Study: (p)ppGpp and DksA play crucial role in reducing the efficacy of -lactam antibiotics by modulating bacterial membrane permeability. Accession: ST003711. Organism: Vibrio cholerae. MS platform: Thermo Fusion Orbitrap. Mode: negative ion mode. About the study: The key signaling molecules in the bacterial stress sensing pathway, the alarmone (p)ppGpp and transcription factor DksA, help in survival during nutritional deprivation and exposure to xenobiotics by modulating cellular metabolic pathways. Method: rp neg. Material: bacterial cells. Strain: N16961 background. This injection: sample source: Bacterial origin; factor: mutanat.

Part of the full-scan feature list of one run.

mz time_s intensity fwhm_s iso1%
621.1220 262 8.1e3 7 -
114.9896 262 6.9e3 34 -
302.8990 262 6.0e3 23 -
217.8502 262 4.9e3 35 -
159.8785 262 4.6e3 21 -
323.9004 262 4.3e3 25 -
220.8452 262 4.0e3 21 -
261.8135 262 4.0e3 23 -
312.0673 263 2.4e4 11 -
671.1487 263 4.0e3 7 -
193.0354 263 3.8e3 18 -
250.1452 263 3.5e3 30 -
584.1741 265 3.0e4 18 49
610.6297 265 1.5e4 19 60
117.0555 265 1.2e4 80 -
213.1245 265 4.7e3 11 -
112.0402 265 4.5e3 89 -
308.9943 267 3.4e4 7 -
232.0592 267 3.3e4 7 -
116.0351 267 3.2e4 317 -
402.0695 267 1.7e4 7 -
180.0336 267 8.2e3 7 -
114.0195 267 4.9e3 156 -
173.0454 267 4.9e3 39 -
103.0035 267 4.8e3 101 -
145.9416 267 4.4e3 32 -
90.7736 267 3.8e3 21 -
257.9549 267 3.3e3 9 -
95.0249 267 2.7e3 14 -
346.1622 269 2.5e4 9 -
125.0355 269 1.3e4 11 -
229.9373 269 6.5e3 39 -
460.1494 269 5.8e3 19 -
85.0293 269 3.3e3 23 -
88.0120 269 3.1e3 9 -
488.8287 270 4.5e3 27 -
401.2157 270 3.7e3 9 -
409.0064 272 2.7e4 12 33
243.8995 272 1.6e4 41 -
470.5633 272 1.2e4 14 -
